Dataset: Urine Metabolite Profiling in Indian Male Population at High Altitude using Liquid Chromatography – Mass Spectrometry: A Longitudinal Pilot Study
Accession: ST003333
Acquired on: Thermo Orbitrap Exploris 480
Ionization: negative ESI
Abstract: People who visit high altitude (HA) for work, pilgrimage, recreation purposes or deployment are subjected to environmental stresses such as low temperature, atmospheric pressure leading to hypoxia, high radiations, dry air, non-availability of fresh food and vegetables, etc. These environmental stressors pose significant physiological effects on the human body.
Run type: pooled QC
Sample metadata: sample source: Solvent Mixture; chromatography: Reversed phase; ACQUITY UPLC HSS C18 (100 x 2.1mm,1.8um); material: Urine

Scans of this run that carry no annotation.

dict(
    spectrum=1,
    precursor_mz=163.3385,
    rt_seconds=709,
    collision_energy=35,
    peakList=[
    (61.9881, 54),
    (92.0502, 63),
    (101.0238, 35),
    (118.9922, 999),
    (119.0500, 57),
    (119.9073, 137),
    (120.0451, 356),
    (127.8700, 63),
    (136.0343, 35),
    (136.0398, 160)
]
)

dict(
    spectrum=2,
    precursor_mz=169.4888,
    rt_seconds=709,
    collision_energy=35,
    peakList=[
    (59.9983, 261),
    (85.0293, 999),
    (92.8759, 223),
    (124.8851, 214),
    (134.8650, 366),
    (146.9868, 251)
]
)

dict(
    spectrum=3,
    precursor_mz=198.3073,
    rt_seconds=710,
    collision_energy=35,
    peakList=[
    (160.8415, 358),
    (162.8385, 999),
    (163.8393, 25)
]
)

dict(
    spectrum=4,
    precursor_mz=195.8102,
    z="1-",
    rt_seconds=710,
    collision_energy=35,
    peakList=[
    (86.0067, 28),
    (87.0031, 98),
    (158.8458, 28),
    (160.8416, 999),
    (195.8103, 516)
]
)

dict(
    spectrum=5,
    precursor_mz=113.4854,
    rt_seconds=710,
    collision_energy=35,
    peakList=[
    (68.9955, 999)
]
)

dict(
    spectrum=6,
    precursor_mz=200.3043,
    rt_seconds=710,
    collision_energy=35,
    peakList=[
    (87.0447, 61),
    (113.0605, 32),
    (139.1126, 32),
    (155.1074, 21),
    (158.1180, 21),
    (162.8386, 999),
    (163.8390, 31),
    (164.8356, 997)
]
)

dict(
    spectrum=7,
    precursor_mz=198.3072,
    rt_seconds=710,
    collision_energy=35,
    peakList=[
    (160.8416, 396),
    (162.8385, 999)
]
)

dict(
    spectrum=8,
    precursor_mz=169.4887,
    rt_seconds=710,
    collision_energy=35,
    peakList=[
    (63.8865, 239),
    (80.8907, 250),
    (85.0291, 999),
    (124.8851, 676),
    (134.8649, 508),
    (159.2036, 217),
    (159.8407, 250)
]
)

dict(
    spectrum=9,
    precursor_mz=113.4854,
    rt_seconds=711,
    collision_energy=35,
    peakList=[
    (68.9955, 999)
]
)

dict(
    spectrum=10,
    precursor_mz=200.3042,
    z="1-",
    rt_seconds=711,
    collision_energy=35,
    peakList=[
    (87.0449, 48),
    (113.0604, 23),
    (158.1182, 24),
    (162.8386, 999),
    (164.8356, 930)
]
)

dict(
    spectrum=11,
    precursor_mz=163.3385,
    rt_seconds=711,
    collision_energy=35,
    peakList=[
    (84.0581, 39),
    (92.0503, 67),
    (110.9729, 38),
    (118.9923, 999),
    (119.0497, 45),
    (119.9072, 133),
    (120.0450, 405),
    (124.8428, 42),
    (136.0399, 122)
]
)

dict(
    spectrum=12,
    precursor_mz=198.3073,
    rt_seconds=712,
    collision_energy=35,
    peakList=[
    (160.8416, 374),
    (162.8386, 999)
]
)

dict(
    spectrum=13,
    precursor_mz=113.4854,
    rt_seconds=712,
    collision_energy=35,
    peakList=[
    (68.9955, 999)
]
)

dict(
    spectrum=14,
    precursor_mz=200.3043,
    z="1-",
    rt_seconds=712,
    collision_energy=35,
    peakList=[
    (87.0447, 71),
    (113.0606, 27),
    (139.1125, 32),
    (155.1072, 21),
    (158.1179, 24),
    (162.8386, 999),
    (163.8391, 23),
    (164.8356, 883)
]
)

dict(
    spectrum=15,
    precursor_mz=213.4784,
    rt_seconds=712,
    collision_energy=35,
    peakList=[
    (87.0032, 60),
    (114.9359, 151),
    (123.9016, 42),
    (168.9888, 999),
    (169.9918, 31)
]
)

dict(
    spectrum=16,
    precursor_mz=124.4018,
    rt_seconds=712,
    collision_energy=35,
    peakList=[
    (96.9598, 999)
]
)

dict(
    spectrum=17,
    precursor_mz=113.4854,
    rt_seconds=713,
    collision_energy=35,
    peakList=[
    (68.9955, 999)
]
)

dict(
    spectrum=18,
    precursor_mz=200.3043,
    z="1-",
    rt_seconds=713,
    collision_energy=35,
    peakList=[
    (87.0449, 60),
    (113.0606, 37),
    (158.1181, 28),
    (162.8385, 999),
    (164.8356, 892)
]
)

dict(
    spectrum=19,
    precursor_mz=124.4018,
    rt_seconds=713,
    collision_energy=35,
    peakList=[
    (96.9598, 999)
]
)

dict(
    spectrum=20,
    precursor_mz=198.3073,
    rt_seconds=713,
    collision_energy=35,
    peakList=[
    (160.8416, 397),
    (162.8386, 999)
]
)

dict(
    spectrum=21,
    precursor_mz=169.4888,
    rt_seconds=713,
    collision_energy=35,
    peakList=[
    (85.0293, 999),
    (124.8853, 431),
    (146.0538, 189)
]
)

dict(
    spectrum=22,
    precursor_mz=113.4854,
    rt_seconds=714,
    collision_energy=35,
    peakList=[
    (68.9955, 999)
]
)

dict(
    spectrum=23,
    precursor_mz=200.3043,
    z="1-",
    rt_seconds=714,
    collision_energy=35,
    peakList=[
    (59.0137, 30),
    (87.0449, 70),
    (113.0606, 36),
    (139.1123, 44),
    (155.1075, 30),
    (158.1181, 49),
    (162.8385, 979),
    (163.8390, 21),
    (164.8356, 999)
]
)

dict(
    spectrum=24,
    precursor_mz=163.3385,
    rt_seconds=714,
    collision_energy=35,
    peakList=[
    (61.9880, 49),
    (86.9210, 35),
    (92.0502, 79),
    (110.9362, 33),
    (118.9922, 999),
    (119.0499, 69),
    (119.9072, 134),
    (120.0450, 324),
    (125.9988, 35),
    (127.8698, 54),
    (136.0399, 132),
    (154.1510, 45),
    (159.0756, 35)
]
)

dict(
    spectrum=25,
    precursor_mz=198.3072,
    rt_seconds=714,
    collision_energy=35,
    peakList=[
    (160.8415, 374),
    (162.8385, 999)
]
)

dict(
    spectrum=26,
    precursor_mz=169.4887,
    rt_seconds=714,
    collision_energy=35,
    peakList=[
    (59.0163, 174),
    (85.0292, 999),
    (88.8828, 227),
    (100.0216, 206),
    (124.8848, 294)
]
)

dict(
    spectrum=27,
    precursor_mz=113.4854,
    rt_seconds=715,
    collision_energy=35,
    peakList=[
    (68.9955, 999)
]
)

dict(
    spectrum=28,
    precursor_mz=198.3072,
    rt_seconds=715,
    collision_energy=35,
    peakList=[
    (74.0245, 24),
    (160.8415, 371),
    (162.8385, 999)
]
)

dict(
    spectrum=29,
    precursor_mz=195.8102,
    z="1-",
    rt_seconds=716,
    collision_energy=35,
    peakList=[
    (86.0068, 47),
    (87.0031, 171),
    (128.0350, 21),
    (160.8416, 999),
    (161.8421, 23),
    (195.8103, 523)
]
)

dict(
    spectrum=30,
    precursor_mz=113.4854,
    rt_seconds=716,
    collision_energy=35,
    peakList=[
    (68.9955, 999)
]
)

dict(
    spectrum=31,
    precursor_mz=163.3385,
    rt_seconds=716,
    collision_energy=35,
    peakList=[
    (92.0501, 79),
    (118.9922, 999),
    (119.0499, 56),
    (119.9071, 203),
    (120.0452, 336),
    (127.8701, 43),
    (136.0398, 108)
]
)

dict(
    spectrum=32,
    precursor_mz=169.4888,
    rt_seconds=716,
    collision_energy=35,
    peakList=[
    (52.9186, 220),
    (85.0292, 999),
    (90.9613, 255),
    (124.8856, 427),
    (160.1617, 231)
]
)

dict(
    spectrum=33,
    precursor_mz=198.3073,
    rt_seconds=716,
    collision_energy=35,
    peakList=[
    (160.8416, 362),
    (162.8386, 999)
]
)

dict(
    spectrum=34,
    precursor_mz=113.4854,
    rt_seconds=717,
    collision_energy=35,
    peakList=[
    (68.9956, 999)
]
)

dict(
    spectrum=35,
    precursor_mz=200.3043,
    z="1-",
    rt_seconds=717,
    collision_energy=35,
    peakList=[
    (57.0344, 26),
    (87.0449, 56),
    (113.0604, 34),
    (114.9841, 24),
    (139.1123, 22),
    (158.1183, 35),
    (162.8385, 999),
    (163.8388, 26),
    (164.8356, 822)
]
)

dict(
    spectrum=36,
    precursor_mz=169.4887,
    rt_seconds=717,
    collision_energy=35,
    peakList=[
    (64.9144, 287),
    (85.0292, 999),
    (116.0033, 312),
    (132.8674, 461)
]
)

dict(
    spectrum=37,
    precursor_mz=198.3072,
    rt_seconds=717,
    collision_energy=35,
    peakList=[
    (160.8416, 382),
    (162.8385, 999),
    (163.8391, 21)
]
)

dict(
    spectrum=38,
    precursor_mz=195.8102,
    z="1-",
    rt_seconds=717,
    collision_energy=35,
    peakList=[
    (86.0068, 57),
    (87.0031, 202),
    (128.0350, 23),
    (158.8464, 24),
    (160.8416, 999),
    (195.8103, 585)
]
)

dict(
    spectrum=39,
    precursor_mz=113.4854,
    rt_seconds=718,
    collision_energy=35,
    peakList=[
    (68.9955, 999)
]
)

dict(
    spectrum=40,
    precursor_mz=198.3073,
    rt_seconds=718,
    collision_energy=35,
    peakList=[
    (160.8416, 345),
    (162.8385, 999)
]
)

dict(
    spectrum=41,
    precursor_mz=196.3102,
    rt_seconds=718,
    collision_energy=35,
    peakList=[
    (86.0067, 40),
    (87.0031, 160),
    (128.0351, 23),
    (153.0915, 25),
    (158.8461, 26),
    (160.8416, 999)
]
)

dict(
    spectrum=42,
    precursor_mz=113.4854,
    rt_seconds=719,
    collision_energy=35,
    peakList=[
    (68.9955, 999)
]
)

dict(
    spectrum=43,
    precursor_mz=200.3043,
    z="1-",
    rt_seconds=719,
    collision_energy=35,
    peakList=[
    (57.0344, 25),
    (87.0449, 72),
    (113.0605, 27),
    (139.1126, 24),
    (155.1073, 21),
    (158.1181, 33),
    (162.8386, 999),
    (164.8356, 856)
]
)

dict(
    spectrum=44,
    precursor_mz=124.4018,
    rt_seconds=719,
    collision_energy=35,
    peakList=[
    (96.9598, 999)
]
)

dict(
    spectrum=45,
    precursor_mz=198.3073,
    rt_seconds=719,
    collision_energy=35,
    peakList=[
    (74.0245, 22),
    (160.8416, 341),
    (162.8386, 999),
    (163.8391, 24)
]
)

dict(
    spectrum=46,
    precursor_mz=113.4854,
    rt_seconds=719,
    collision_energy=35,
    peakList=[
    (68.9956, 999)
]
)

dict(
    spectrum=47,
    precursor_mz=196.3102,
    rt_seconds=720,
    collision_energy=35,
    peakList=[
    (86.0069, 42),
    (87.0031, 185),
    (128.0348, 28),
    (153.0916, 23),
    (160.8416, 999),
    (161.8419, 29)
]
)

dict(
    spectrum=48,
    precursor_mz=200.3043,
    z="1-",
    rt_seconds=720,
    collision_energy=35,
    peakList=[
    (57.0345, 28),
    (87.0449, 60),
    (113.0604, 24),
    (158.1184, 23),
    (162.8386, 999),
    (163.8389, 25),
    (164.8356, 895),
    (165.8359, 24)
]
)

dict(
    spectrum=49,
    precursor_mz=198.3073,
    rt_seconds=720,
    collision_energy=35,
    peakList=[
    (160.8415, 380),
    (162.8385, 999)
]
)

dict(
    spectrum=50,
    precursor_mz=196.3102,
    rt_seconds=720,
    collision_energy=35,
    peakList=[
    (86.0068, 35),
    (87.0031, 131),
    (128.0350, 30),
    (158.8460, 23),
    (160.8416, 999)
]
)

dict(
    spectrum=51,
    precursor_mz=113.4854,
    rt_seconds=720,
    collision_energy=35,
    peakList=[
    (68.9955, 999)
]
)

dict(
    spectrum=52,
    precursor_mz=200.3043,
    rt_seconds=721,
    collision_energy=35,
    peakList=[
    (87.0449, 72),
    (113.0605, 49),
    (139.1125, 28),
    (155.1073, 22),
    (158.1182, 31),
    (162.8385, 995),
    (163.8390, 24),
    (164.8355, 999),
    (165.8360, 36)
]
)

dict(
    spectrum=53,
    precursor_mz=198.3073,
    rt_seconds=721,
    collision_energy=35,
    peakList=[
    (160.8415, 362),
    (162.8385, 999)
]
)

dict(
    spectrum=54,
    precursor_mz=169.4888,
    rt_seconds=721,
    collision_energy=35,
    peakList=[
    (52.7298, 175),
    (53.7800, 212),
    (59.1023, 193),
    (59.8153, 192),
    (61.3623, 185),
    (68.4028, 246),
    (75.2776, 216),
    (85.0291, 999),
    (88.3952, 214),
    (134.8648, 229)
]
)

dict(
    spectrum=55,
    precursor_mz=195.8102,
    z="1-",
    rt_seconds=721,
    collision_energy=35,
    peakList=[
    (86.0069, 32),
    (87.0032, 175),
    (128.0352, 25),
    (160.8416, 999),
    (161.8420, 22),
    (195.8103, 564)
]
)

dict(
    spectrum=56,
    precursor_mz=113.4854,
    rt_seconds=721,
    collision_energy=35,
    peakList=[
    (68.9955, 999)
]
)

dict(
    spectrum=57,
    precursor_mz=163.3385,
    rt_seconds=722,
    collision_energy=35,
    peakList=[
    (61.9883, 68),
    (106.0610, 47),
    (118.9922, 999),
    (119.0499, 65),
    (119.9071, 126),
    (120.0450, 321),
    (136.0397, 204),
    (149.0118, 40)
]
)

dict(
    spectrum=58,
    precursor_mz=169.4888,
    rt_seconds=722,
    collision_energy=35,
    peakList=[
    (85.0291, 999),
    (123.8338, 233),
    (124.8853, 522),
    (131.9883, 231),
    (134.8653, 462)
]
)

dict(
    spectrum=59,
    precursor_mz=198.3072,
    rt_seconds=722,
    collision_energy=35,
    peakList=[
    (74.0245, 23),
    (155.1074, 21),
    (160.8415, 342),
    (162.8386, 999),
    (163.8390, 23)
]
)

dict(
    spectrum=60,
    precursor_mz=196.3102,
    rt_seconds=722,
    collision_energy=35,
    peakList=[
    (86.0067, 52),
    (87.0031, 193),
    (128.0351, 27),
    (153.0916, 24),
    (160.8415, 999),
    (161.8419, 27)
]
)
